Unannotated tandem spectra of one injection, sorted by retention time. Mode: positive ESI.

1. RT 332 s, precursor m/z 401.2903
401.289: 999, 399.313: 165, 115.056: 101, 134.072: 95, 333.986: 84, 269.151: 81, 215.028: 78, 221.018: 78, 97.027: 74, 146.105: 74, 173.090: 74, 215.011: 74, 239.098: 74, 383.322: 74, 134.030: 71, 139.075: 71, 169.021: 71, 201.020: 71, 208.962: 71, 245.906: 71, 356.996: 71, 190.087: 64

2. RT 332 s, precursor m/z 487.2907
487.291: 999, 467.351: 140, 169.109: 127, 280.241: 110, 485.080: 110, 484.780: 107, 341.974: 100, 447.216: 100, 140.141: 97, 336.171: 97, 331.065: 94, 379.218: 94, 444.529: 94, 176.990: 90, 464.224: 90, 306.848: 87, 362.177: 87, 318.998: 84, 331.174: 77, 263.081: 74, 310.944: 74, 451.155: 70

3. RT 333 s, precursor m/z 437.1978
437.193: 999, 364.275: 110, 401.311: 107, 423.332: 107, 134.986: 91, 299.007: 91, 192.897: 85, 369.890: 79, 124.089: 75, 136.119: 75, 228.869: 75, 95.081: 69, 266.286: 69, 395.215: 69, 412.250: 69, 429.954: 63, 283.176: 60, 434.258: 60, 435.045: 60, 133.086: 57, 181.125: 57, 247.085: 57

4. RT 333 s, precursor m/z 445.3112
445.315: 999, 123.082: 96, 380.329: 93, 402.047: 93, 423.025: 93, 195.030: 90, 149.062: 87, 274.161: 84, 179.093: 78, 85.100: 71, 171.077: 71, 410.315: 71, 341.089: 68, 296.094: 65, 302.146: 65, 428.332: 65, 380.993: 62, 443.239: 62, 264.904: 59, 363.124: 59, 383.174: 59, 387.156: 59

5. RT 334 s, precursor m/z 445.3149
445.314: 999, 369.960: 144, 210.895: 118, 428.333: 111, 296.010: 95, 352.286: 92, 380.081: 92, 443.241: 92, 285.108: 88, 410.325: 88, 157.035: 82, 216.964: 82, 263.250: 82, 400.059: 82, 249.070: 79, 443.457: 79, 83.024: 75, 358.112: 72, 381.182: 72, 217.198: 69, 419.927: 69, 382.236: 65

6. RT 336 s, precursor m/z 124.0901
124.087: 999, 111.039: 42

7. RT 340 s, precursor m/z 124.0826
124.086: 999, 113.966: 39

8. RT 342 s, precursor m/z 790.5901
790.580: 999, 117.088: 528, 184.076: 380, 773.558: 338, 786.151: 289, 349.260: 267, 644.054: 267, 777.847: 267, 168.035: 246, 175.131: 239, 233.185: 225, 505.339: 218, 776.228: 218, 268.943: 211, 630.092: 197, 115.076: 190, 724.745: 190, 672.722: 183, 366.219: 176, 732.985: 169, 133.083: 162, 336.861: 162

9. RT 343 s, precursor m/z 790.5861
168.039: 999, 790.589: 951, 117.092: 518, 326.193: 481, 773.550: 445, 161.103: 397, 101.096: 385, 141.151: 385, 194.977: 385, 154.127: 373, 228.025: 373, 600.268: 373, 219.032: 325, 786.368: 289, 787.283: 289, 164.925: 277, 233.174: 277, 770.284: 277, 672.949: 265, 702.354: 265, 255.086: 253, 331.206: 253

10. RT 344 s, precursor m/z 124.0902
124.087: 999, 83.058: 24

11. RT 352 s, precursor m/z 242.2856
242.287: 999, 179.012: 114, 162.007: 104, 157.024: 93, 223.017: 73, 80.944: 59, 141.989: 59, 174.115: 55

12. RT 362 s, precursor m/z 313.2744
313.271: 999, 149.059: 600, 109.098: 87, 110.945: 72, 168.033: 69, 150.060: 64, 230.269: 64, 292.993: 64, 180.112: 62, 231.178: 57, 130.992: 55, 288.061: 55, 86.069: 52, 95.015: 52, 169.123: 52, 81.068: 47, 111.117: 47, 110.071: 45, 147.981: 45, 214.895: 45, 255.842: 45, 159.123: 42

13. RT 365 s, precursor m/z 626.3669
623.029: 999, 624.039: 534, 477.003: 191, 245.935: 182, 394.979: 180, 265.946: 142, 206.966: 139, 248.921: 128, 374.970: 112, 623.330: 106, 339.296: 101, 624.288: 101, 329.955: 95, 622.022: 95, 246.988: 93, 289.949: 87, 463.970: 82, 393.971: 79, 276.051: 76, 292.924: 76, 262.934: 71, 591.922: 71

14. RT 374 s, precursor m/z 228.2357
228.235: 999, 130.122: 182, 147.121: 94, 200.196: 85, 145.103: 75, 168.038: 75, 88.076: 69, 189.115: 69, 109.100: 60, 144.137: 50

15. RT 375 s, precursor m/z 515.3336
104.106: 999, 459.253: 898, 146.982: 298, 313.277: 290, 313.250: 172, 325.977: 160, 460.260: 155, 313.309: 130, 341.298: 130, 242.081: 126, 205.193: 122, 488.919: 122, 495.912: 118, 478.236: 109, 231.095: 105, 125.000: 97, 191.143: 97, 264.229: 97, 414.839: 97, 321.272: 92, 362.244: 92, 347.322: 88

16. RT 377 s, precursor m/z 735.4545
735.458: 999, 87.043: 166, 689.457: 104, 251.128: 102, 715.426: 102, 732.496: 96, 313.202: 90, 683.549: 90, 296.881: 85, 731.499: 85, 170.119: 82, 245.112: 79, 479.315: 79, 304.062: 76, 557.279: 76, 217.134: 73, 238.032: 73, 652.858: 73, 433.226: 65, 170.051: 62, 686.261: 62, 691.469: 62

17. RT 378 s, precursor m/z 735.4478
735.456: 999, 184.077: 359, 133.083: 130, 689.455: 125, 733.441: 112, 690.457: 97, 220.970: 89, 87.044: 87, 177.112: 84, 281.139: 84, 381.297: 82, 541.617: 82, 262.100: 79, 293.133: 79, 491.199: 71, 324.923: 69, 355.011: 69, 732.535: 69, 632.202: 64, 447.996: 56, 621.794: 54, 697.488: 54

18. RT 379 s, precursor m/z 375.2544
375.256: 999, 270.874: 117, 89.058: 98, 339.306: 91, 166.167: 88, 215.009: 85, 353.027: 78, 201.103: 75, 262.225: 75, 251.970: 68, 330.907: 68, 347.910: 68, 319.270: 62, 356.334: 62, 357.233: 62, 189.115: 59, 115.959: 55

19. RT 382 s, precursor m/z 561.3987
561.402: 999, 441.768: 75, 223.134: 68, 496.984: 63, 409.191: 60, 464.944: 60, 528.301: 60, 520.049: 58, 284.985: 54, 337.110: 54, 511.780: 51, 558.446: 51, 181.089: 49, 124.996: 47, 277.072: 47, 287.133: 47, 554.819: 47, 211.012: 44, 210.828: 42, 229.068: 42, 295.142: 42, 559.257: 42

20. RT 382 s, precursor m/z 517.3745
517.372: 999, 184.076: 173, 459.247: 156, 313.276: 57, 460.253: 51, 104.106: 48, 515.326: 48, 150.895: 44, 187.097: 44, 222.991: 40, 124.999: 37, 322.237: 37, 364.286: 37, 417.129: 37, 294.123: 35, 358.993: 35, 175.059: 31, 457.282: 31, 146.986: 30, 332.067: 30, 180.106: 29, 440.839: 29

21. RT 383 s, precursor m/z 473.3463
473.348: 999, 435.908: 80, 460.015: 76, 167.130: 69, 147.097: 63, 346.290: 59, 249.254: 53, 434.147: 53, 389.163: 49, 231.100: 47, 300.876: 45, 348.841: 45, 195.001: 43, 398.252: 43, 399.093: 43, 346.845: 41, 471.282: 41, 95.089: 39, 433.231: 37, 471.235: 37, 155.064: 35, 244.875: 35

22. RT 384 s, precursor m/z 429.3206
429.320: 999, 411.338: 118, 427.460: 97, 320.092: 94, 352.221: 92, 356.662: 87, 349.154: 75, 136.078: 72, 289.284: 72, 357.235: 72, 287.096: 70, 427.197: 60, 121.102: 55, 306.034: 53, 123.038: 51, 183.064: 51, 238.835: 51, 321.335: 51, 117.994: 48, 294.140: 48, 426.361: 48, 179.150: 46

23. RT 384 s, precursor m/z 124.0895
124.088: 999, 83.058: 56, 84.055: 20

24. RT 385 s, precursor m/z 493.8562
184.075: 999, 104.108: 444, 100.076: 153, 478.333: 110, 125.003: 83, 166.063: 72, 258.114: 68, 186.125: 64, 244.139: 55, 312.854: 55, 313.275: 54, 302.718: 47, 431.911: 45, 491.406: 45, 352.312: 44, 481.508: 42, 173.022: 41

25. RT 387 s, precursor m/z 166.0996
124.087: 999, 166.099: 736, 125.089: 201, 125.111: 146, 84.959: 111, 124.063: 80, 84.044: 62

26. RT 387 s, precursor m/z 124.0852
124.088: 999, 107.062: 58, 90.947: 38, 84.061: 23

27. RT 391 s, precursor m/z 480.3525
480.348: 999, 339.287: 360, 184.072: 178, 463.345: 97, 465.388: 85, 379.220: 71, 83.049: 69, 262.951: 69, 137.014: 64, 143.012: 64, 308.295: 62, 89.062: 59, 235.061: 59, 341.317: 59, 477.366: 59, 125.001: 57, 181.026: 57, 299.236: 57, 342.321: 54, 133.086: 52, 337.102: 52, 222.123: 50

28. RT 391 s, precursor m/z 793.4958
793.493: 999, 747.526: 161, 227.115: 122, 747.476: 112, 117.095: 109, 748.474: 109, 169.038: 106, 184.073: 106, 426.437: 103, 407.099: 100, 789.536: 96, 87.042: 93, 337.111: 87, 272.087: 84, 319.040: 80, 454.926: 80, 636.318: 80, 279.146: 77, 790.315: 77, 772.956: 74, 791.463: 74, 648.130: 71

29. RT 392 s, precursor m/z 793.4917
793.495: 999, 789.532: 97, 337.115: 70, 227.117: 63, 459.255: 58, 87.046: 55, 676.247: 55, 791.161: 55, 415.227: 53, 86.095: 51, 184.041: 51, 255.004: 50, 367.035: 48, 387.169: 48, 593.277: 48, 140.998: 46, 189.107: 46, 283.147: 43, 226.117: 41, 659.901: 41, 671.829: 41, 455.074: 39

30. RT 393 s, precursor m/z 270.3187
270.316: 999, 229.128: 131, 230.150: 85, 215.174: 81, 116.995: 76, 238.139: 74, 248.240: 74, 225.228: 69, 189.109: 55, 212.049: 55, 107.058: 51, 126.028: 51, 194.984: 51, 86.106: 48, 255.173: 46, 229.093: 41, 233.194: 39

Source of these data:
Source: Homo sapiens
Acquired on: impact
Method: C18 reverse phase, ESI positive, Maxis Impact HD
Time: day 24
Material: feces
Clinical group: healthy
Extract: ethanol-water (9:1)
Project: Malawi Legume Study
